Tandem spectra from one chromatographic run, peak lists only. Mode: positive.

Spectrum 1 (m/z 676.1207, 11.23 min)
Main peaks (> 20 %):
447.278; 424.258; 563.357; 453.282; 621.397; 117.087; 389.238; 419.248; 511.321; 505.318; 593.371; 535.327; 361.208; 175.127; 651.408; 477.287; 395.239; 409.255; 540.340; 157.117; 482.299; 115.072; 380.235; 496.315; 366.219; 157.098; 99.077; 424.762; 467.294; 438.275; 233.166; 665.425; 172.103; 186.117; 331.200; 448.281

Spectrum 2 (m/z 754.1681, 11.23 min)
Main peaks (> 20 %):
117.087; 750.810; 751.154; 99.076; 563.357; 505.314; 233.168; 175.125; 157.116; 750.483; 737.470; 115.073; 751.481; 425.248; 453.278; 447.284; 541.828; 512.316; 503.309; 424.260; 133.083; 621.400; 438.272; 677.436; 549.341; 680.439; 421.225; 482.295; 468.291; 679.442; 374.214; 433.262; 667.407; 491.307; 87.041; 389.240

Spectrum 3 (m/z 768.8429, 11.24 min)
Main peaks (> 20 %):
175.127; 505.304; 117.087; 99.076; 737.481; 621.393; 765.489; 765.148; 679.437; 233.169; 447.277; 226.944; 389.232; 563.348; 697.401; 177.112; 765.824; 476.275; 186.115; 755.450; 389.726; 133.081; 166.086; 467.797; 373.225; 87.040; 534.330; 433.265; 157.112; 607.380; 438.267; 581.325; 360.198; 523.289; 721.446; 349.173

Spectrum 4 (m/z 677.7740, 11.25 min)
Main peaks (> 20 %):
677.774
Other peaks (≤ 20 %):
453.279; 651.409; 447.278; 389.239; 505.319; 419.251; 117.087; 477.288; 621.397; 409.254; 438.274; 380.235; 361.208; 563.360; 467.300; 482.301; 395.242; 424.260; 593.369; 366.219; 175.127; 453.781; 233.170; 511.320; 371.230; 535.324; 424.761; 482.804; 540.340; 402.248; 491.301; 313.189; 431.270

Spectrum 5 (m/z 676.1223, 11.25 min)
Main peaks (> 20 %):
117.088; 563.357; 447.278; 419.250; 389.240; 505.323; 453.280; 424.262; 438.277; 621.396; 395.241; 593.368; 361.210; 477.285; 175.127; 651.411; 482.302; 409.253; 467.293; 535.328; 380.235; 99.077; 511.324; 157.119; 496.316; 366.218; 409.758; 453.784; 540.341; 402.246; 665.428; 433.262; 438.779

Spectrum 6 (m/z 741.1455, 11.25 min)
Main peaks (> 20 %):
741.148
Other peaks (≤ 20 %):
175.130; 157.118; 117.088; 737.475; 419.248; 692.779; 99.077; 89.057; 540.341; 133.082; 233.167; 679.438; 438.273; 87.042; 417.255; 505.311; 409.256; 475.291; 468.282; 563.352; 446.271; 424.263; 692.114; 482.306; 432.257; 692.443; 723.464; 621.394; 447.279; 738.484; 519.312; 467.293; 533.338; 453.284; 521.311

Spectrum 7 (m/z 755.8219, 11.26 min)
Main peaks (> 20 %):
755.820
Other peaks (≤ 20 %):
175.128; 447.280; 99.078; 157.118; 117.087; 133.081; 679.438; 621.400; 389.241; 438.273; 454.269; 563.361; 87.042; 491.303; 483.291; 151.082; 115.072; 367.214; 467.801; 737.480; 461.280; 468.297; 367.714; 425.250; 505.324; 599.370; 723.467; 433.267; 460.285; 541.326; 396.227; 489.306; 233.165; 570.349; 431.268

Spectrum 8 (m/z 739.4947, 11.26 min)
Main peaks (> 20 %):
736.476; 117.087; 736.807; 737.478; 175.129; 621.397; 99.077; 736.150; 115.071; 403.240; 461.278; 157.119; 504.316; 389.239; 395.242; 233.167; 505.321; 511.325; 439.263; 133.082; 87.041; 435.246; 692.803; 447.278; 375.227; 679.447; 366.219; 548.343; 424.261; 432.255; 449.261; 151.081; 433.260; 737.138; 391.211; 519.326

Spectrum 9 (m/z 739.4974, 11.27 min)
Main peaks (> 20 %):
117.089; 736.483; 736.140; 99.078; 175.128; 737.484; 157.118; 115.073; 389.242; 432.260; 87.042; 519.320; 621.402; 505.321; 735.808; 490.302; 233.171; 563.358; 736.810; 447.288; 679.442; 410.255; 453.287; 548.343; 151.082; 377.204; 468.288; 409.260; 375.226; 461.281; 725.446; 157.101; 439.270; 665.425; 467.295; 419.247

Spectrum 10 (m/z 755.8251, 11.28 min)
Main peaks (> 20 %):
755.826
Other peaks (≤ 20 %):
117.089; 175.130; 447.280; 425.250; 621.404; 389.240; 737.481; 467.304; 541.330; 157.118; 454.275; 483.294; 177.110; 454.779; 115.073; 367.213; 512.309; 563.364; 679.448; 431.268; 396.230; 133.082; 505.321; 711.443; 363.188; 491.303; 380.242; 99.078; 87.043; 549.344; 425.758; 421.229; 479.271; 186.122; 409.257

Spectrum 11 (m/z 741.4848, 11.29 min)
Main peaks (> 20 %):
741.484
Other peaks (≤ 20 %):
519.320; 447.282; 175.129; 505.320; 621.404; 548.343; 679.439; 461.283; 389.240; 432.263; 490.301; 117.087; 725.458; 723.465; 467.302; 438.275; 409.260; 737.489; 115.074; 403.241; 233.170; 435.245; 99.076; 692.455; 549.347; 433.263; 157.119; 432.758; 319.164; 563.363; 410.247; 468.292; 607.383

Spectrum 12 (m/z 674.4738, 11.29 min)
Main peaks (> 20 %):
447.282; 117.088; 505.321; 175.129; 651.414; 438.280; 424.263; 453.285; 389.240; 621.405; 419.253; 477.296; 409.260; 361.211; 593.368; 511.323; 380.237; 482.302; 395.245; 433.270; 563.364; 157.118; 467.302; 535.328; 313.191; 366.224; 233.172; 665.433; 99.077; 331.201; 351.219; 395.742; 496.317; 482.806; 554.357

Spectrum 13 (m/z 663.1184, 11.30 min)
Main peaks (> 20 %):
663.118
Other peaks (≤ 20 %):
447.294; 505.334; 117.091; 607.400; 431.282; 460.301; 433.276; 402.257; 438.289; 175.134; 563.373; 621.422; 375.233; 373.239; 409.266; 489.324; 389.253; 380.248; 491.317; 467.304; 549.358; 518.347; 371.243; 233.176; 564.383; 186.125; 351.225; 344.218; 496.335; 492.318; 115.076; 547.360

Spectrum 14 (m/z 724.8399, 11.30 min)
Main peaks (> 20 %):
721.823; 721.486; 117.090; 175.132; 722.161; 99.082; 722.484; 157.123; 505.336; 497.319; 709.471; 115.076; 563.375; 621.415; 424.272; 439.277; 233.176; 489.323; 677.789; 482.317; 447.291; 87.044; 475.310; 677.461; 431.281; 453.289; 157.104; 535.341; 395.252; 651.431; 381.233; 491.319; 463.294; 468.303; 108.086; 565.357

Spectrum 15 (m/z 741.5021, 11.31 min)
Main peaks (> 20 %):
741.502
Other peaks (≤ 20 %):
461.292; 505.338; 99.082; 447.292; 490.315; 725.465; 737.502; 621.417; 157.122; 563.372; 175.133; 432.770; 117.091; 433.272; 409.271; 439.283; 438.287; 679.469; 548.355; 374.228; 380.248; 519.327; 432.270; 468.304; 403.252; 692.465; 609.385; 389.252; 467.306; 233.176; 133.088; 519.828; 87.043; 319.176; 681.442

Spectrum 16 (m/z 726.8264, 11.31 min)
Main peaks (> 20 %):
726.826
Other peaks (≤ 20 %):
117.091; 453.293; 677.797; 99.081; 175.135; 679.465; 115.075; 424.272; 409.268; 438.787; 584.386; 361.221; 468.299; 419.264; 681.444; 446.286; 438.288; 157.124; 533.341; 447.290; 723.490; 186.125; 505.333; 410.258; 497.324; 507.309; 380.243; 677.453; 678.132; 395.250; 651.429; 709.472; 475.309; 391.229; 439.277

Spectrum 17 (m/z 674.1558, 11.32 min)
Main peaks (> 20 %):
117.092; 389.251; 419.261; 447.294; 621.419; 505.333; 563.379; 453.295; 651.426; 593.387; 477.306; 482.312; 175.133; 172.108; 438.287; 380.246; 424.267; 409.266; 424.775; 535.344; 395.256; 157.121; 361.220; 366.228; 433.277; 482.817; 233.175; 496.330; 648.440; 665.443; 467.315; 313.197; 99.079; 453.797; 511.336; 506.335

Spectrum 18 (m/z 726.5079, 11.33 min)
Main peaks (> 20 %):
726.507
Other peaks (≤ 20 %):
117.094; 447.302; 679.469; 621.430; 563.389; 388.255; 468.314; 99.083; 381.244; 453.300; 555.374; 389.256; 623.411; 505.343; 424.283; 497.330; 526.354; 439.291; 402.269; 475.315; 723.502; 431.293; 438.296; 677.799; 681.453; 678.146; 373.245; 133.088; 380.257; 482.320; 410.265; 371.247; 351.231; 695.469; 175.136

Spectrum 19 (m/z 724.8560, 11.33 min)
Main peaks (> 20 %):
117.094; 721.500; 721.838; 233.180; 467.318; 157.126; 175.136; 679.474; 505.345; 722.174; 389.257; 115.077; 621.428; 497.331; 447.300; 468.816; 681.457; 438.295; 361.231; 433.286; 709.490; 419.267; 563.388; 555.373; 99.082; 482.327; 468.314; 504.340; 526.353; 555.877; 186.129; 593.399; 651.445; 677.804; 409.277; 533.362

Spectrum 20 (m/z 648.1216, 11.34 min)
Main peaks (> 20 %):
648.122
Other peaks (≤ 20 %):
447.301; 563.386; 438.297; 389.260; 409.276; 380.257; 621.434; 505.346; 117.093; 467.322; 175.138; 115.077; 371.250; 351.232; 525.361; 379.247; 331.217; 351.730; 429.290; 466.313; 445.289; 628.770; 496.339; 525.866; 233.180; 186.128; 313.206; 448.297; 495.337; 622.440; 467.824; 506.345

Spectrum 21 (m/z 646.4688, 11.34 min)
Main peaks (> 20 %):
643.450; 643.782; 644.117; 389.258; 447.302; 621.432; 563.388; 467.319; 505.346; 409.273; 438.298; 503.330; 644.454; 115.078; 117.093; 380.252; 313.208; 175.136
Other peaks (≤ 20 %):
619.412; 445.287; 496.343; 525.360; 561.372; 371.248; 438.794; 622.439; 506.350; 157.123; 351.229; 448.303; 524.352; 429.295; 233.178

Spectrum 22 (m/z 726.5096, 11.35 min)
Main peaks (> 20 %):
726.510
Other peaks (≤ 20 %):
117.093; 447.301; 468.313; 389.260; 563.389; 99.082; 679.473; 621.432; 467.321; 157.125; 175.138; 409.278; 438.297; 497.332; 410.263; 505.346; 526.358; 496.344; 439.289; 460.310; 391.241; 695.469; 504.340; 177.117; 352.223; 313.205; 584.398; 468.812; 381.749; 449.286; 380.250; 681.461; 489.333; 723.499; 89.062

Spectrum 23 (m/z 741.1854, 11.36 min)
Main peaks (> 20 %):
741.185
Other peaks (≤ 20 %):
490.327; 737.519; 117.093; 447.304; 621.429; 99.083; 432.279; 461.299; 679.474; 438.297; 519.350; 389.264; 505.346; 548.366; 151.087; 467.319; 175.137; 403.255; 157.127; 351.234; 233.180; 563.386; 577.387; 186.128; 607.417; 665.458; 115.079; 461.800; 519.844; 738.523; 551.351; 725.479; 374.238; 377.221; 667.440

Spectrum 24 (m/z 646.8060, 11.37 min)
Main peaks (> 20 %):
505.346; 447.302; 643.789; 621.436; 563.386; 389.261; 117.093; 467.317; 380.256; 409.277; 438.298; 496.344; 506.352; 643.458; 186.130; 115.078; 175.138; 644.120; 380.758; 409.775; 313.209; 331.218; 438.801; 467.822; 496.841; 564.396; 157.125; 525.863; 445.288; 371.247; 351.234; 644.455; 233.179; 583.408
Other peaks (≤ 20 %):
554.884

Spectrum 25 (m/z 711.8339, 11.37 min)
Main peaks (> 20 %):
711.833
Other peaks (≤ 20 %):
409.277; 475.317; 417.275; 389.257; 433.290; 621.435; 117.094; 388.251; 505.346; 99.083; 709.486; 447.305; 446.296; 380.259; 175.136; 533.363; 563.390; 679.479; 695.469; 482.333; 504.342; 347.210; 463.298; 81.033; 157.125; 540.368; 115.077; 593.394; 405.253; 375.245; 438.299; 651.442; 504.842; 607.415

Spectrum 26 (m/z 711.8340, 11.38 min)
Main peaks (> 20 %):
711.833
Other peaks (≤ 20 %):
447.298; 475.321; 679.476; 117.094; 446.295; 695.477; 405.258; 186.128; 389.262; 563.385; 533.359; 453.304; 505.348; 621.432; 175.137; 709.486; 409.276; 417.280; 463.300; 133.090; 438.298; 663.128; 504.342; 446.801; 460.309; 388.253; 651.442; 665.456; 593.402; 419.272; 157.125; 87.045; 99.083; 482.323; 637.426

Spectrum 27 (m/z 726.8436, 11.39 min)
Main peaks (> 20 %):
726.843
Other peaks (≤ 20 %):
117.094; 439.290; 447.302; 497.333; 468.312; 175.138; 409.277; 438.296; 679.480; 389.261; 391.238; 410.267; 99.083; 380.255; 526.354; 505.348; 563.386; 352.219; 186.128; 157.126; 621.434; 467.320; 681.452; 526.855; 381.244; 402.270; 555.378; 507.328; 431.288; 623.408; 613.424; 565.371; 496.340; 468.813; 410.767

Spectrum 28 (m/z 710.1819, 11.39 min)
Main peaks (> 20 %):
117.094; 447.300; 175.138; 505.345; 707.161; 706.827; 707.495; 475.318; 563.391; 99.083; 446.297; 621.437; 438.295; 679.473; 637.427; 389.259; 380.257; 233.180; 695.468; 409.276; 157.124; 347.211; 504.337; 579.379; 405.257; 491.329; 417.277; 87.047; 511.348; 463.299; 680.482; 707.831; 467.824; 540.370; 388.251; 115.077

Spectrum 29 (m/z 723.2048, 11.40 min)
Main peaks (> 20 %):
447.303; 117.093; 175.138; 721.503; 389.259; 621.434; 497.336; 439.286; 679.472; 563.389; 681.454; 410.266; 721.170; 555.376; 526.354; 720.828; 431.288; 505.345; 381.245; 468.308; 115.077; 157.125; 565.372; 467.322; 391.235; 380.251; 409.278; 438.299; 449.280; 623.413; 331.215; 99.083; 507.325; 622.434; 133.090; 233.180

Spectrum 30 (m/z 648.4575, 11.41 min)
Main peaks (> 20 %):
648.457
Other peaks (≤ 20 %):
447.304; 621.432; 389.259; 563.390; 505.346; 467.322; 438.299; 409.277; 117.094; 380.256; 496.342; 157.126; 351.232; 175.138; 448.308; 371.248; 331.214; 496.845; 467.818; 622.434; 438.800; 157.109; 554.385; 99.082; 380.758; 233.181; 525.366; 564.392; 313.209; 409.778; 186.130; 429.292; 506.347; 215.150; 87.046

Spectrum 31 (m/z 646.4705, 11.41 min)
Main peaks (> 20 %):
447.303; 505.346; 621.431; 563.387; 389.260; 467.319; 438.298; 409.276; 117.093; 175.137; 380.257; 496.343; 331.216; 496.846; 525.361; 186.130; 371.245; 622.437; 313.206; 525.864; 409.777; 351.234; 438.799; 467.820; 99.083; 157.108; 233.182; 448.306; 643.790; 157.124; 506.346; 390.262; 380.758; 554.388; 643.451

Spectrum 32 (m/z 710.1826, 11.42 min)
Main peaks (> 20 %):
117.093; 505.345; 175.138; 679.476; 447.303; 475.317; 563.387; 621.429; 389.264; 463.297; 446.296; 438.299; 504.334; 695.472; 417.276; 409.277; 405.254; 380.253; 453.302; 707.166; 99.083; 467.319; 157.127; 521.344; 347.212; 431.289; 706.825; 504.841; 637.424; 233.180; 475.819; 133.089; 388.757; 446.802; 496.341; 707.497

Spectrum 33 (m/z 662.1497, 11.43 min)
Main peaks (> 20 %):
447.302; 563.387; 438.297; 389.261; 433.287; 431.288; 505.349; 460.316; 409.278; 621.433; 117.093; 549.372; 491.330; 402.269; 175.135; 607.419; 375.246; 518.356; 489.336; 373.248; 380.256; 489.837; 467.319; 460.816; 496.344; 99.082; 186.130; 233.179; 439.302; 371.248; 179.120; 157.110

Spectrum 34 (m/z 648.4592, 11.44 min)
Main peaks (> 20 %):
648.459
Other peaks (≤ 20 %):
447.301; 505.345; 621.430; 389.260; 438.300; 409.277; 467.320; 563.390; 380.255; 117.093; 496.844; 622.436; 175.137; 186.129; 351.236; 438.800; 313.204; 157.108; 506.350; 233.180; 448.306; 467.820; 496.342; 409.779; 525.364; 564.393; 371.248; 645.694; 429.294; 380.760; 331.219; 390.260; 554.384; 400.271; 525.870

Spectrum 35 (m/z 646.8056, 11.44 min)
Main peaks (> 20 %):
447.304; 505.345; 563.388; 389.260; 621.433; 409.278; 380.257; 438.299; 467.318; 496.343; 117.093; 175.137; 313.205; 186.130; 409.776; 371.249; 467.824; 380.756; 351.234; 448.305; 438.801; 622.441; 506.350; 525.366; 390.265; 233.181; 525.866
Other peaks (≤ 20 %):
331.217; 496.843; 503.331; 244.172; 564.390; 87.045; 342.732

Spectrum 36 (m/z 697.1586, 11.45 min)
Main peaks (> 20 %):
697.159
Other peaks (≤ 20 %):
447.302; 424.282; 679.474; 117.094; 419.271; 453.303; 621.436; 651.442; 409.276; 380.258; 226.957; 361.225; 186.129; 389.264; 477.316; 175.139; 648.459; 99.084; 505.349; 395.258; 482.830; 535.356; 453.807; 563.388; 496.339; 158.968; 438.299; 467.315; 511.347; 482.328; 593.402; 157.128; 677.470; 371.254; 540.871

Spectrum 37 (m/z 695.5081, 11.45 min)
Main peaks (> 20 %):
692.486; 505.350; 692.813; 563.391; 419.272; 117.094; 692.146; 453.305; 651.440; 477.314; 679.474; 395.261; 482.327; 389.261; 693.154; 447.305; 648.124; 438.299; 175.136; 467.325; 115.077; 186.129; 99.084; 482.826; 621.432; 496.343; 361.227; 233.181; 511.348; 226.958; 648.455; 593.399; 157.125; 438.796; 409.777; 313.205

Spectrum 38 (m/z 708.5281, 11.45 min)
Main peaks (> 20 %):
447.301; 117.093; 504.335; 505.346; 475.319; 175.138; 467.320; 695.467; 186.130; 621.433; 389.259; 679.474; 463.299; 563.387; 706.483; 579.383; 405.254; 417.275; 637.426; 115.078; 409.274; 446.295; 496.342; 504.840; 380.254; 99.082; 388.255; 706.150; 706.830; 521.341; 562.382; 438.297; 351.230; 133.088; 347.210; 491.329

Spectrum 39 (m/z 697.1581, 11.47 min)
Main peaks (> 20 %):
697.158
Other peaks (≤ 20 %):
453.305; 505.347; 447.299; 621.434; 226.958; 175.138; 679.479; 395.264; 477.316; 563.393; 467.322; 117.093; 482.328; 424.283; 158.969; 496.339; 511.349; 313.207; 409.280; 419.272; 651.447; 157.127; 389.258; 593.401; 409.778; 431.285; 438.299; 540.372; 361.227; 186.130; 680.478; 453.804; 648.457; 380.257; 511.846

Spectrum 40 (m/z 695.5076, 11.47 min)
Main peaks (> 20 %):
679.481; 409.278; 505.346; 424.286; 651.444; 175.136; 395.259; 447.306; 482.327; 389.260; 563.389; 692.154; 692.484; 477.315; 621.433; 99.082; 419.273; 453.306; 233.179; 117.095; 511.348; 157.126; 438.799; 453.808; 409.780; 535.355; 157.108; 87.046; 438.296; 593.400; 648.131; 186.129; 361.233; 693.155; 433.284; 525.364

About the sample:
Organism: Rattus norvegicus
Instrument: impact
Study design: Untargeted LC-MS/MS metabolomics of rat cecal contents arranged in a 96-deep-well plate, with blank wells interleaved between samples.
This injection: method: C18 reversed-phase UHPLC, positive mode, Bruker maXis Impact; material: cecal content
